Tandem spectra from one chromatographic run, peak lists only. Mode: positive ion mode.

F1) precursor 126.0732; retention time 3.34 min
-----
56.9651:100%
71.9519:12%
84.9597:78%
93.0366:23%
102.9703:30%
120.9808:18%
-----

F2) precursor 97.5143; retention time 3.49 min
-----
55.9347:79%
56.9426:4%
56.9651:100%
72.9372:64%
87.0039:6%
90.9476:32%
-----

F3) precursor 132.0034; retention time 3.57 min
-----
55.0545:5%
55.9347:78%
56.9650:21%
58.9059:4%
71.9291:16%
72.9371:95%
86.0963:63%
88.0216:19%
90.9032:7%
90.9477:66%
97.0076:100%
99.0033:42%
107.9498:6%
108.9583:12%
113.9637:28%
119.0768:6%
122.0193:53%
125.9608:11%
-----

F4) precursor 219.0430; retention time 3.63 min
-----
50.0155:38%
51.0233:63%
53.0390:41%
56.0498:36%
56.9651:21%
63.9426:12%
77.0388:5%
85.0760:4%
95.0492:100%
96.0524:9%
105.0448:13%
141.0004:35%
173.0378:73%
194.9436:15%
201.0325:11%
219.0464:64%
-----

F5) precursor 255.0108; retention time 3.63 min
-----
51.0233:13%
56.9651:100%
73.9915:6%
74.9752:4%
158.0268:12%
214.0896:4%
231.9949:51%
250.0056:52%
255.0117:10%
-----

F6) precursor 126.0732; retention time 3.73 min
-----
56.9650:100%
71.9519:12%
84.9596:85%
93.0366:29%
102.9702:30%
120.9807:17%
-----

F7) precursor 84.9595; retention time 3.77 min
-----
53.0025:5%
56.9651:100%
71.9518:12%
84.9598:25%
-----

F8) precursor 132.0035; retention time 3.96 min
-----
55.9347:79%
56.9651:28%
62.9293:6%
71.9294:25%
72.9372:92%
86.0964:56%
88.0216:23%
90.9031:8%
90.9477:51%
97.0077:100%
99.0034:45%
108.9581:10%
113.9637:26%
122.0195:58%
125.9610:10%
-----

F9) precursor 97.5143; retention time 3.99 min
-----
55.9347:53%
56.9651:100%
72.9372:52%
87.0041:10%
90.9476:26%
-----

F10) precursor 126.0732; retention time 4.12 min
-----
56.9651:100%
71.9519:12%
84.9596:87%
93.0366:30%
102.9702:31%
120.9807:18%
-----

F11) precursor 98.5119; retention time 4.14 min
-----
55.9347:29%
56.9651:100%
72.9370:54%
77.0109:8%
87.0038:10%
90.9478:13%
-----

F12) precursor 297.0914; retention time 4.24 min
-----
54.0134:4%
56.9650:66%
62.0014:4%
62.9821:4%
84.9595:61%
102.9705:7%
114.9886:5%
198.2437:5%
273.0186:6%
284.1243:5%
297.0916:100%
-----

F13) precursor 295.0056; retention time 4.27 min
-----
56.9650:100%
167.0008:24%
169.0165:10%
185.0121:73%
187.0276:17%
203.0224:15%
248.9742:33%
266.9850:47%
271.9898:13%
290.0000:19%
-----

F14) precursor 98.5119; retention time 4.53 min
-----
55.9347:25%
56.9651:100%
57.9697:5%
62.9187:5%
66.0694:5%
72.9372:36%
78.1042:5%
-----

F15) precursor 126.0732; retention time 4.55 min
-----
56.9651:100%
71.9519:13%
75.0261:5%
84.9597:89%
93.0366:43%
102.9703:30%
120.9808:18%
-----

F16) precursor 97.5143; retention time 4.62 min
-----
55.9347:33%
56.9651:100%
72.9371:33%
87.0039:10%
90.9476:17%
-----

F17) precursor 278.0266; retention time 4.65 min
-----
56.9651:100%
91.9227:6%
231.9948:49%
236.0717:19%
236.9970:4%
242.8565:4%
250.0053:63%
255.0110:14%
-----

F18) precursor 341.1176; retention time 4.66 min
-----
56.9652:3%
62.9820:3%
103.0395:3%
144.9478:3%
221.9251:3%
239.0876:4%
273.1310:3%
295.3443:3%
297.1538:14%
301.1259:11%
341.1183:100%
-----

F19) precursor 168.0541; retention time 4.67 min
-----
50.0155:5%
53.0025:4%
56.9651:100%
57.0702:32%
63.9425:10%
67.0543:5%
84.9596:32%
102.9703:11%
116.9662:15%
-----

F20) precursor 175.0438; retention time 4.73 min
-----
55.9347:17%
56.9651:100%
57.0702:10%
91.9215:4%
97.0075:23%
125.0025:13%
146.0411:11%
175.0443:13%
-----

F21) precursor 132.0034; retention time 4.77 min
-----
55.9347:51%
56.9651:30%
59.9305:5%
62.9293:5%
71.9293:20%
72.9370:84%
78.9970:5%
86.0963:52%
88.0215:22%
90.9030:8%
90.9477:60%
91.9230:5%
97.0076:100%
99.0035:42%
108.9584:8%
113.9638:18%
122.0191:69%
125.9613:5%
129.9037:5%
-----

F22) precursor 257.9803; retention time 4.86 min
-----
56.9651:33%
60.9579:5%
62.9819:88%
97.0076:21%
125.9355:13%
126.9436:8%
155.0340:4%
194.0188:100%
195.0219:9%
218.1512:12%
234.9517:37%
235.9514:7%
252.9615:4%
257.9814:54%
-----

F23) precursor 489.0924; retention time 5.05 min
-----
62.9820:5%
421.1054:100%
422.1086:11%
489.0933:15%
-----

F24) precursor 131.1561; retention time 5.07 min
-----
53.0025:19%
57.0702:100%
60.9693:4%
74.0964:100%
-----

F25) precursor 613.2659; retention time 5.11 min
-----
437.2356:100%
438.2385:16%
613.2667:59%
-----

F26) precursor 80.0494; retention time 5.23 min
-----
53.0026:13%
56.9651:100%
63.9978:4%
80.0495:11%
-----

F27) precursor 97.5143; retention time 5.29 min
-----
55.9347:21%
56.9651:100%
72.9372:24%
87.0041:5%
90.9477:11%
-----

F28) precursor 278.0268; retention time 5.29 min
-----
56.9651:100%
73.9914:5%
231.9946:48%
236.0718:23%
250.0057:53%
255.0120:14%
273.0230:5%
-----

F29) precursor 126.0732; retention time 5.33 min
-----
56.9651:100%
71.9519:12%
75.0262:6%
79.0208:5%
84.9596:86%
93.0366:54%
102.9702:25%
120.9807:12%
126.0736:5%
-----

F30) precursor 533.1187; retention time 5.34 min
-----
62.9819:6%
103.9846:5%
118.9713:5%
465.1315:100%
466.1359:14%
533.1201:27%
-----

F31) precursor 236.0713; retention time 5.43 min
-----
51.0235:4%
56.9651:100%
75.9412:5%
231.9957:32%
236.0720:22%
-----

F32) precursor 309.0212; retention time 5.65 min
-----
56.9651:83%
77.0190:4%
181.0172:24%
183.0313:5%
184.0045:23%
199.0274:100%
201.0429:19%
216.9460:5%
217.0381:27%
225.9881:6%
245.1699:6%
252.0491:6%
262.9884:47%
281.0007:72%
286.0064:20%
304.0162:11%
-----

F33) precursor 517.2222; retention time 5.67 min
-----
76.0105:4%
83.9890:4%
271.9626:5%
305.7303:4%
308.1943:5%
517.2238:100%
-----

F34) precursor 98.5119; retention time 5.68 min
-----
51.0708:6%
55.9347:27%
56.9651:100%
72.9371:27%
-----

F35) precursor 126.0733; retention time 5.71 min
-----
56.9651:100%
71.9519:11%
75.0261:7%
79.0210:7%
84.9596:86%
93.0366:59%
102.9702:28%
120.9808:13%
126.0733:5%
-----

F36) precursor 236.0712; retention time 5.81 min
-----
56.9651:100%
73.9914:11%
91.9209:8%
91.9258:9%
200.0900:6%
231.9951:42%
236.0720:24%
-----

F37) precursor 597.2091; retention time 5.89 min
-----
52.0649:2%
62.9819:10%
70.9162:2%
77.9690:3%
91.9235:5%
103.9845:11%
118.9717:20%
162.9981:2%
191.0284:5%
252.2072:2%
266.1519:2%
275.0656:2%
597.2105:100%
-----

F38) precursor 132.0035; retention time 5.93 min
-----
53.0025:6%
54.0056:5%
55.9347:43%
56.9651:53%
58.0736:5%
71.9292:7%
72.9371:67%
86.0962:39%
88.0217:19%
90.9035:6%
90.9477:44%
93.0366:9%
97.0076:100%
99.0031:43%
113.9634:8%
122.0193:50%
-----

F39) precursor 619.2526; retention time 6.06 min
-----
62.9819:5%
66.8897:2%
71.9594:3%
103.0389:13%
113.9698:3%
118.9716:5%
184.8432:3%
214.1216:4%
215.8892:3%
216.0538:3%
506.3827:4%
540.1005:3%
619.2538:100%
-----

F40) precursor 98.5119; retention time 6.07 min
-----
55.9348:26%
56.9651:100%
60.0283:5%
72.9372:14%
74.0024:6%
90.9476:9%
91.9232:29%
-----

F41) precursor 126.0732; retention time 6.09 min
-----
56.9650:100%
71.9519:12%
75.0261:10%
79.0209:7%
84.9596:88%
93.0366:77%
102.9702:29%
120.9806:13%
126.0731:5%
-----

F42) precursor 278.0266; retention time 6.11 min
-----
56.9651:100%
73.9914:5%
86.0963:6%
231.9949:49%
236.0711:16%
237.0747:5%
250.0055:58%
255.0114:10%
-----

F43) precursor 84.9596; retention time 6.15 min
-----
56.9651:100%
71.9520:17%
84.9596:28%
-----

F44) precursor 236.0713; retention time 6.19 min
-----
56.9651:100%
72.9368:5%
73.9915:9%
109.0036:5%
223.0791:5%
231.9951:50%
236.0704:35%
-----

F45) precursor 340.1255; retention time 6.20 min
-----
56.9651:100%
84.9598:24%
113.8658:6%
234.9313:7%
340.1253:11%
-----

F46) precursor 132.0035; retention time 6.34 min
-----
55.9346:48%
56.9651:63%
57.9351:5%
59.9305:5%
62.9291:7%
71.9293:8%
72.9371:62%
86.0964:31%
88.0213:9%
90.9032:5%
90.9475:33%
93.0367:18%
97.0075:100%
99.0032:39%
108.9584:5%
113.9639:17%
122.0192:54%
125.9610:7%
-----

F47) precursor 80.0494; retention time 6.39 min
-----
53.0025:19%
56.9651:100%
80.0496:14%
-----

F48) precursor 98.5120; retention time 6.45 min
-----
55.9347:13%
56.9651:100%
72.9370:11%
-----

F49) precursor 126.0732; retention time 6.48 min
-----
56.9651:89%
71.9519:12%
75.0261:13%
79.0210:8%
84.9596:94%
93.0366:100%
94.0356:5%
95.0158:4%
102.9702:27%
120.9807:10%
126.0733:8%
-----

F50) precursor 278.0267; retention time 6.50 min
-----
56.9651:100%
73.9914:6%
74.9754:6%
149.0234:4%
213.9836:5%
231.9950:65%
232.9978:5%
236.0715:29%
237.0747:7%
250.0056:73%
251.0091:6%
255.0111:15%
273.0216:9%
-----

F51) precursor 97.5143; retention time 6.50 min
-----
55.9347:23%
56.9651:100%
72.9371:16%
90.9476:11%
-----

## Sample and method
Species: Homo sapiens
MS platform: Q Exactive
Clinical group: first episode psychosis
Material: plasma
Project: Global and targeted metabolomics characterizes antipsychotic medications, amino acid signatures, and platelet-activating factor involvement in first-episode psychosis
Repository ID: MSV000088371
